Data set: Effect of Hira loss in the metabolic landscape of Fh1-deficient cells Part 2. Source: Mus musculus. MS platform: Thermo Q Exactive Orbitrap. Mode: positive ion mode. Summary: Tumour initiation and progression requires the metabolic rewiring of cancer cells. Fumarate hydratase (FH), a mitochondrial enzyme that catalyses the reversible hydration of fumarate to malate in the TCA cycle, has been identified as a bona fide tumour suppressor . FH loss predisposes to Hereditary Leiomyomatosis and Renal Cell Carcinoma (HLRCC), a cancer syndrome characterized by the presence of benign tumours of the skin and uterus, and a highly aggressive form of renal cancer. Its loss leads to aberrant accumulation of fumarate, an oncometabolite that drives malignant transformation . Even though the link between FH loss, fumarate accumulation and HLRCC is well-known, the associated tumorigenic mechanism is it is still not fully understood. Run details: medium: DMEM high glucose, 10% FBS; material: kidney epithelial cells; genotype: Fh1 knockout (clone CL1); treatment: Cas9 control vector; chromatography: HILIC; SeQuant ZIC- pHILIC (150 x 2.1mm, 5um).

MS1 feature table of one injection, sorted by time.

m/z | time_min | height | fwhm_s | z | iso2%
136.022 | 10.25 | 4.9e5 | 30 | - | -
147.064 | 10.27 | 1.4e6 | 16 | - | -
147.062 | 10.27 | 1.3e6 | 17 | - | -
130.089 | 10.27 | 1.3e6 | 9 | - | -
130.040 | 10.27 | 1.2e6 | 15 | - | -
147.090 | 10.27 | 1.2e6 | 9 | - | -
130.042 | 10.27 | 1.1e6 | 15 | - | -
130.038 | 10.27 | 1.0e6 | 16 | - | -
130.062 | 10.27 | 8.6e5 | 9 | - | -
405.209 | 10.27 | 6.3e5 | 9 | - | -
80.049 | 10.27 | 4.1e5 | 9 | - | -
147.087 | 10.29 | 1.2e6 | 15 | - | -
130.059 | 10.29 | 8.3e5 | 14 | - | -
81.045 | 10.29 | 4.3e5 | 5 | - | -
85.052 | 10.29 | 2.2e5 | 15 | - | -
107.060 | 10.29 | 2.0e5 | 15 | - | -
315.114 | 10.29 | 1.7e5 | 14 | - | -
125.071 | 10.33 | 4.6e5 | 9 | - | -
75.031 | 10.33 | 3.3e5 | 6 | - | -
172.073 | 10.33 | 2.2e5 | 17 | - | -
91.988 | 10.33 | 1.7e5 | 15 | - | -
810.131 | 10.39 | 8.0e5 | 12 | - | -
98.984 | 10.39 | 6.2e5 | 14 | - | -
156.074 | 10.39 | 2.9e5 | 15 | - | -
130.065 | 10.41 | 1.3e6 | 16 | - | -
520.332 | 10.41 | 3.9e5 | 21 | - | -
112.039 | 10.41 | 3.2e5 | 16 | - | -
151.048 | 10.43 | 1.1e6 | 22 | - | -
152.032 | 10.43 | 6.6e5 | 24 | - | -
130.086 | 10.43 | 2.7e5 | 10 | - | -
88.112 | 10.46 | 2.8e5 | 6 | - | -
99.055 | 10.46 | 2.4e5 | 6 | - | -
116.034 | 10.46 | 2.2e5 | 6 | - | -
445.165 | 10.48 | 8.3e5 | 12 | 1 | -
98.984 | 10.48 | 8.2e5 | 11 | - | -
246.181 | 10.48 | 6.6e5 | 11 | - | -
315.127 | 10.48 | 6.6e5 | 26 | - | -
190.119 | 10.48 | 5.2e5 | 9 | - | -
250.047 | 10.48 | 4.7e5 | 10 | - | -
337.109 | 10.48 | 2.2e5 | 10 | - | -
404.187 | 10.48 | 2.1e5 | 19 | - | -
87.055 | 10.48 | 2.1e5 | 11 | - | -
656.251 | 10.48 | 1.8e5 | 9 | - | -
129.139 | 10.50 | 4.2e5 | 64 | - | -
380.146 | 10.50 | 4.0e5 | 9 | - | -
185.032 | 10.50 | 3.8e5 | 25 | - | -
72.044 | 10.50 | 2.7e5 | 9 | - | -
133.080 | 10.50 | 2.5e5 | 10 | - | -
215.023 | 10.50 | 2.0e5 | 20 | - | -
343.164 | 10.50 | 1.8e5 | 6 | - | -
107.070 | 10.50 | 1.8e5 | 8 | - | -
178.059 | 10.50 | 1.8e5 | 10 | - | -
576.193 | 10.50 | 1.7e5 | 12 | - | -
131.081 | 10.50 | 1.6e5 | 9 | - | -
86.060 | 10.52 | 1.4e6 | 15 | - | -
87.044 | 10.52 | 1.4e6 | 13 | - | -
279.159 | 10.52 | 3.7e5 | 19 | - | -
418.052 | 10.52 | 3.0e5 | 10 | - | -
383.217 | 10.52 | 3.0e5 | 32 | - | -
365.105 | 10.52 | 2.3e5 | 11 | - | -
236.073 | 10.52 | 2.2e5 | 10 | - | -
346.031 | 10.52 | 2.2e5 | 45 | - | -
472.265 | 10.52 | 1.9e5 | 9 | - | -
97.040 | 10.52 | 1.9e5 | 25 | - | -
127.087 | 10.52 | 1.7e5 | 14 | - | -
301.143 | 10.54 | 1.3e6 | 14 | 1 | -
367.164 | 10.54 | 9.1e5 | 20 | 1 | -
484.139 | 10.54 | 2.9e5 | 10 | - | -
228.123 | 10.54 | 1.9e5 | 10 | - | -
506.121 | 10.54 | 1.4e5 | 4 | - | -
273.051 | 10.56 | 9.6e5 | 10 | - | -
332.999 | 10.56 | 3.8e5 | 25 | - | -
416.056 | 10.56 | 3.7e5 | 10 | - | -
128.071 | 10.56 | 2.7e5 | 21 | - | -
195.122 | 10.56 | 2.4e5 | 18 | - | -
203.223 | 10.56 | 2.3e5 | 6 | - | -
304.161 | 10.56 | 2.2e5 | 11 | - | -
74.060 | 10.56 | 2.1e5 | 20 | - | -
492.280 | 10.56 | 2.1e5 | 9 | - | -
213.122 | 10.56 | 1.5e5 | 9 | - | -
171.109 | 10.56 | 1.5e5 | 39 | - | -
193.134 | 10.56 | 1.4e5 | 11 | - | -
212.103 | 10.58 | 4.5e5 | 9 | - | -
240.142 | 10.58 | 2.7e5 | 9 | - | -
328.186 | 10.58 | 1.8e5 | 8 | - | -
345.078 | 10.58 | 1.4e5 | 15 | - | -
252.188 | 10.58 | 1.3e5 | 18 | - | -
315.158 | 10.60 | 1.4e6 | 20 | - | -
230.186 | 10.60 | 8.6e5 | 13 | 1 | -
142.086 | 10.60 | 2.6e5 | 10 | - | -
174.992 | 10.60 | 2.3e5 | 18 | - | -
186.124 | 10.60 | 1.7e5 | 25 | - | -
146.081 | 10.60 | 1.4e5 | 20 | - | -
177.054 | 10.60 | 1.4e5 | 29 | - | -
298.112 | 10.60 | 1.3e5 | 14 | - | -
206.048 | 10.60 | 1.2e5 | 11 | - | -
164.067 | 10.60 | 1.2e5 | 13 | - | -
118.086 | 10.62 | 1.5e6 | 14 | 1 | -
462.158 | 10.62 | 6.5e5 | 11 | - | -
149.023 | 10.62 | 4.3e5 | 46 | - | -
